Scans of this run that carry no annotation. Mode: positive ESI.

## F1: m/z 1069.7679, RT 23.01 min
S (>30%): m/z 1067.7565 1069.7706
W (<5%): m/z 771.5219 787.5158

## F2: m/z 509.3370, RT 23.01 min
S (>30%): m/z 509.3370
M (5-30%): m/z 508.3648 508.8668

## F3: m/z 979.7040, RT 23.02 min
S (>30%): m/z 979.7037
W (<5%): m/z 309.2792 683.4683 697.4485 699.4644 755.4923 977.6823

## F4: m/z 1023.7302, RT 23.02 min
S (>30%): m/z 1023.7300
M (5-30%): m/z 1021.7003
W (<5%): m/z 307.2626 309.2786 445.2403 727.4960 728.4989 741.4731 743.4904 744.4918 799.5176 815.5099

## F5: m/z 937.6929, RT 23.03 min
S (>30%): m/z 935.6780 937.6926

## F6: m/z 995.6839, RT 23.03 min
S (>30%): m/z 995.6830
M (5-30%): m/z 993.7387
W (<5%): m/z 683.3803 684.3829 993.6675

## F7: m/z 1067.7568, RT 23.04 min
S (>30%): m/z 1067.7544
M (5-30%): m/z 771.5192
W (<5%): m/z 271.1506 309.2780 489.2652 727.4957 772.5224 785.4980 786.5042 787.5139 788.5184 843.5416 844.5446 857.5220 859.5336 997.6906 1065.7335

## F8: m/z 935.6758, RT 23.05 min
S (>30%): m/z 935.6768
W (<5%): m/z 639.4399 655.4348 933.6119 933.6567

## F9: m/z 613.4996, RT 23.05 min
S (>30%): m/z 613.5006
M (5-30%): m/z 611.4130 611.9140
W (<5%): m/z 307.2624 309.2784

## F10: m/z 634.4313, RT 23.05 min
S (>30%): m/z 634.4326
W (<5%): m/z 307.2610 593.4545 632.4338 632.9217

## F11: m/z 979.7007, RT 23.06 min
S (>30%): m/z 979.7026
M (5-30%): m/z 977.6786
W (<5%): m/z 307.2655 309.2777 683.4684 684.4736 697.4471 699.4625 755.4891 771.4844

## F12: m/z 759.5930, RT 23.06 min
S (>30%): m/z 759.5924
W (<5%): m/z 656.4421 757.5391

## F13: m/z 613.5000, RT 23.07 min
S (>30%): m/z 613.4993
M (5-30%): m/z 611.4115 611.9117
W (<5%): m/z 309.2794

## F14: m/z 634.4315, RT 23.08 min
S (>30%): m/z 634.4313
W (<5%): m/z 307.2625 309.2785 632.4351 632.9171

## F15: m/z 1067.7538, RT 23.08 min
S (>30%): m/z 1067.7537
W (<5%): m/z 309.2780 489.2657 727.4956 771.5194 772.5234 785.4987 786.5006 787.5135 788.5194 843.5407 844.5441 857.5223 859.5347 1065.7249

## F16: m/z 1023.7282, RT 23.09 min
S (>30%): m/z 1023.7287
W (<5%): m/z 309.2784 445.2391 727.4954 728.4972 741.4720 742.4758 743.4888 744.4921 799.5153 800.5154 815.5114 1021.7028

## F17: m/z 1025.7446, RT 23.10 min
S (>30%): m/z 1023.7298 1025.7448
W (<5%): m/z 727.4944 743.4918

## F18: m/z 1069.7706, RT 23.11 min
S (>30%): m/z 1067.7548 1069.7698
W (<5%): m/z 771.5196 772.5235 787.5148

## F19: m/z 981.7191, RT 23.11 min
S (>30%): m/z 979.7041 981.7186

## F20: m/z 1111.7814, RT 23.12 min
S (>30%): m/z 1111.7820
M (5-30%): m/z 815.5475 831.5426
W (<5%): m/z 271.1523 309.2778 533.2935 771.5189 787.5120 816.5510 817.5555 829.5267 830.5291 832.5454 887.5665 888.5712 901.5562 901.5844 903.5607 915.5627 917.5746 1095.7839 1109.7668

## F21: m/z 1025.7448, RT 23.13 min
S (>30%): m/z 1023.7299 1025.7446
W (<5%): m/z 727.4953

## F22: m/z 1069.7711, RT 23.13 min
S (>30%): m/z 1067.7549 1069.7701
W (<5%): m/z 771.5220 772.5241 787.5162 788.5203 843.5435

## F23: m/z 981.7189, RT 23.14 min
S (>30%): m/z 979.7045 981.7193

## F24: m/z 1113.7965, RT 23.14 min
S (>30%): m/z 1111.7820 1113.7968
M (5-30%): m/z 815.5474
W (<5%): m/z 816.5508 829.5269 831.5414 832.5457 887.5681

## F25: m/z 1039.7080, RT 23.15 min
S (>30%): m/z 1039.7092
W (<5%): m/z 683.3784 727.4059 728.4078 1037.7651

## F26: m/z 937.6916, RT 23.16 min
S (>30%): m/z 935.6782 937.6924

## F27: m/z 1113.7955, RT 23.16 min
S (>30%): m/z 1111.7822 1113.7968
W (<5%): m/z 815.5485 816.5520 829.5261 831.5419 832.5457

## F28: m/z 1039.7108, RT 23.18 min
S (>30%): m/z 1039.7103
W (<5%): m/z 683.3813 727.4072 728.4122 1037.7675

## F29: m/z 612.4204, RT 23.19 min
S (>30%): m/z 612.4196
W (<5%): m/z 81.0699 307.2647 309.2789 331.2090 610.4331

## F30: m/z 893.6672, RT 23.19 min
S (>30%): m/z 891.6519 893.6662

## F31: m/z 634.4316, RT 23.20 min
S (>30%): m/z 634.4317
W (<5%): m/z 307.2632 309.2780 632.4477

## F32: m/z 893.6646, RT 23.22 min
S (>30%): m/z 891.6525 893.6662

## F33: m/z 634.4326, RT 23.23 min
S (>30%): m/z 634.4322
W (<5%): m/z 309.2782

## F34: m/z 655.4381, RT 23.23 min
S (>30%): m/z 655.4383
M (5-30%): m/z 653.4944
W (<5%): m/z 309.2777 620.4139 621.4242 621.9243

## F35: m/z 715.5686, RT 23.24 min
S (>30%): m/z 715.5686
W (<5%): m/z 226.9514 611.4101 612.4187 678.9604 679.4604 713.4805 713.5545 713.9923

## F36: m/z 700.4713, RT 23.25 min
S (>30%): m/z 700.4709
M (5-30%): m/z 634.4325 634.9349
W (<5%): m/z 633.4266 633.9266 635.4365 664.9443 665.4484 698.4553 698.4854

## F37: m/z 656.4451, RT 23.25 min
S (>30%): m/z 656.4455
W (<5%): m/z 309.2794 654.4570 654.4978

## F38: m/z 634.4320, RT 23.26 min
S (>30%): m/z 634.4321
W (<5%): m/z 95.0857 307.2635 309.2793 310.2838 632.4445

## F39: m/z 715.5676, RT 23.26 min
S (>30%): m/z 715.5683
W (<5%): m/z 612.4196 678.9600 679.4610 713.4883 713.5169 713.5499 713.9879

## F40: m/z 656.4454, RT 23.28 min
S (>30%): m/z 656.4452
W (<5%): m/z 309.2791 654.4973

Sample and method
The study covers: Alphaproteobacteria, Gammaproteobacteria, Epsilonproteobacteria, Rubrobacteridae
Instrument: maXis
Sample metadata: extract: acetone extract of biomass; material: bacterial cells; method: C18 reversed phase, positive ESI, maXis QToF
Data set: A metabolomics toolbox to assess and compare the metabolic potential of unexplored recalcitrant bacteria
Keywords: recalcitrant bacteria, marine bacteria, soil bacteria, novel bacteria species
